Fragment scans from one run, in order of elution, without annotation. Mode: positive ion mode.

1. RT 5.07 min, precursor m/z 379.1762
109.0651: 0.27
171.1174: 0.29
173.0964: 0.24
183.1169: 0.24
187.1123: 0.26
199.1120: 0.24
213.1280: 0.25
227.1078: 0.30
227.1431: 0.27
229.1227: 0.26
241.1225: 0.33
255.1388: 0.31
269.1185: 0.31
269.1545: 0.35
273.1133: 0.24
287.1291: 0.34
297.1129: 0.26
297.1495: 0.51
301.1445: 0.24
315.1234: 0.47
315.1599: 0.59
333.1339: 0.42
333.1718: 0.33
343.1185: 0.31
343.1550: 0.61
361.1289: 0.51
361.1678: 0.80
379.1798: 1.00

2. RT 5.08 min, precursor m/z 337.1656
109.0650: 0.33
121.0651: 0.31
145.1016: 0.31
157.1015: 0.32
159.1173: 0.30
164.0709: 0.34
166.0867: 0.42
171.1172: 0.33
173.0966: 0.33
185.1328: 0.33
187.1120: 0.32
199.1120: 0.32
203.1069: 0.31
213.1288: 0.34
217.1228: 0.32
227.1070: 0.31
231.1021: 0.30
245.1169: 0.40
245.1538: 0.32
255.1390: 0.39
273.1141: 0.37
273.1503: 0.60
291.1238: 0.35
291.1620: 0.39
301.1447: 0.70
319.1196: 0.52
319.1571: 0.88
337.1675: 1.00

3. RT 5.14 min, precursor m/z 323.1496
107.0857: 0.35
109.0651: 0.34
119.0859: 0.39
121.0651: 0.74
131.0705: 0.50
145.1016: 0.33
157.1016: 0.36
159.1173: 0.40
161.0965: 0.42
171.1171: 0.37
175.1121: 0.37
189.1278: 0.32
199.1123: 0.38
203.1070: 0.39
213.1275: 0.33
217.1229: 0.54
231.1380: 0.44
241.1231: 0.38
243.1147: 0.81
245.1171: 0.39
259.1337: 0.85
261.1247: 0.68
277.1451: 0.55
287.1291: 0.59
287.1647: 0.48
305.1403: 1.00
305.1768: 0.42
323.1522: 0.91

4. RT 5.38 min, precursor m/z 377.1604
83.0495: 0.20
95.0494: 0.22
105.0701: 0.21
107.0856: 0.20
109.0652: 0.20
119.0858: 0.19
135.0809: 0.20
145.1016: 0.19
157.1016: 0.21
161.0964: 0.18
197.1323: 0.19
225.1287: 0.23
243.1381: 0.21
253.1237: 0.20
267.1387: 0.26
271.1340: 0.21
285.1492: 0.28
295.1336: 0.23
313.1447: 0.41
313.1812: 0.20
317.1407: 0.18
317.2310: 0.19
331.1554: 0.34
341.1402: 0.33
341.1763: 0.20
359.1507: 0.64
359.1896: 0.29
377.1627: 1.00

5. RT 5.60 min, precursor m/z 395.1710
83.0494: 0.32
107.0858: 0.37
109.0651: 0.31
119.0859: 0.32
123.0804: 0.36
133.1016: 0.30
135.0807: 0.31
145.1016: 0.30
151.0755: 0.34
157.1014: 0.31
159.0807: 0.30
187.1120: 0.30
225.1281: 0.31
229.1228: 0.37
243.1386: 0.40
267.1386: 0.38
271.1335: 0.39
285.1491: 0.51
303.1592: 0.42
313.1443: 0.83
317.1393: 0.40
331.1548: 0.97
341.1392: 0.42
349.1658: 0.48
359.1496: 0.74
359.1872: 0.32
377.1591: 1.00
395.1654: 0.71

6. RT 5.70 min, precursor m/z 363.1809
95.0493: 0.18
105.0702: 0.22
107.0858: 0.21
133.1015: 0.21
135.0809: 0.20
157.1015: 0.22
159.1172: 0.20
171.1168: 0.20
173.0968: 0.19
187.1123: 0.20
211.1125: 0.18
215.1073: 0.18
229.1230: 0.20
243.1382: 0.19
257.1171: 0.21
257.1544: 0.18
271.1339: 0.26
271.1698: 0.20
281.1545: 0.26
285.1498: 0.21
299.1289: 0.34
299.1652: 0.42
317.1397: 0.25
317.1761: 0.37
327.1605: 0.37
345.1340: 0.36
345.1714: 0.65
363.1847: 1.00

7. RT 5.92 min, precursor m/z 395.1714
95.0494: 0.37
107.0858: 0.36
109.0650: 0.39
119.0858: 0.43
121.1015: 0.31
123.0808: 0.34
133.1018: 0.31
145.1018: 0.31
151.0758: 0.31
173.0963: 0.31
187.1331: 0.34
191.1073: 0.31
229.1226: 0.35
243.1387: 0.35
267.1389: 0.32
271.1338: 0.44
285.1490: 0.62
303.1596: 0.34
313.1443: 0.73
313.1804: 0.34
317.1393: 0.33
331.1549: 0.92
341.1390: 0.41
349.1658: 0.42
359.1496: 0.80
359.1876: 0.45
377.1600: 1.00
377.1995: 0.43

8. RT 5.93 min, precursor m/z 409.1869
83.0496: 0.47
93.0701: 0.52
95.0493: 0.43
95.0858: 0.43
105.0700: 0.46
107.0858: 0.64
109.0650: 0.62
121.1013: 0.42
123.0808: 0.54
133.1014: 0.49
135.0805: 0.48
149.0964: 0.44
157.1017: 0.49
161.0966: 0.53
171.1172: 0.48
267.1386: 0.43
271.1341: 0.47
281.1543: 0.45
285.1492: 0.57
299.1648: 0.74
309.1495: 0.43
327.1602: 0.87
331.1548: 0.45
345.1710: 0.95
355.1546: 0.55
363.1814: 0.47
373.1653: 0.93
391.1763: 1.00

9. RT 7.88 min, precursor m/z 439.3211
85.0109: 0.03
96.9608: 0.04
98.9578: 0.05
101.0154: 0.03
109.0108: 0.08
110.0187: 0.05
113.0154: 0.03
113.0598: 0.24
144.9875: 1.00
146.9847: 0.50
148.9735: 0.09
180.9642: 0.07
182.9612: 0.13
186.9981: 0.04
188.9950: 0.02
325.0068: 0.03
327.0039: 0.05

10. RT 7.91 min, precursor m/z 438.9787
85.0109: 0.03
96.9609: 0.04
98.9579: 0.05
101.0155: 0.03
109.0109: 0.07
110.0187: 0.04
113.0155: 0.03
113.0599: 0.25
144.9876: 1.00
146.9848: 0.49
148.9736: 0.10
180.9643: 0.07
182.9614: 0.12
186.9982: 0.04
188.9951: 0.02
325.0067: 0.03
327.0040: 0.05

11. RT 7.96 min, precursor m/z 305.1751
95.0858: 0.11
107.0857: 0.14
109.0650: 0.13
109.1013: 0.10
119.0857: 0.11
121.1014: 0.11
123.0807: 0.10
133.1014: 0.12
135.0807: 0.15
145.1016: 0.14
151.0757: 0.13
157.1015: 0.11
159.1171: 0.15
161.0965: 0.12
163.0758: 0.21
171.1173: 0.11
185.1333: 0.10
187.1121: 0.11
199.1483: 0.10
205.1227: 0.21
241.1592: 0.12
245.1540: 0.18
247.1335: 0.20
259.1698: 0.23
269.1544: 0.13
287.1648: 0.36
287.2007: 0.11
305.1774: 1.00

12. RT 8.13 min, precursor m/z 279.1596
95.0493: 0.08
95.0857: 0.17
97.0650: 0.20
107.0857: 0.09
109.0651: 0.13
109.1014: 0.07
113.0963: 0.39
119.0858: 0.08
133.1014: 0.08
137.0965: 0.07
145.1015: 0.09
147.1172: 0.07
149.0236: 0.14
155.1069: 1.00
159.1171: 0.09
161.0965: 0.09
165.0701: 0.33
173.1329: 0.08
177.0914: 0.11
201.1277: 0.08
215.1437: 0.08
219.1381: 0.12
233.1539: 0.19
242.1094: 0.07
243.1384: 0.07
261.1480: 0.26
261.1842: 0.10
279.1574: 0.52

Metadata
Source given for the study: environmental samples
Instrument: Q Exactive
Preparation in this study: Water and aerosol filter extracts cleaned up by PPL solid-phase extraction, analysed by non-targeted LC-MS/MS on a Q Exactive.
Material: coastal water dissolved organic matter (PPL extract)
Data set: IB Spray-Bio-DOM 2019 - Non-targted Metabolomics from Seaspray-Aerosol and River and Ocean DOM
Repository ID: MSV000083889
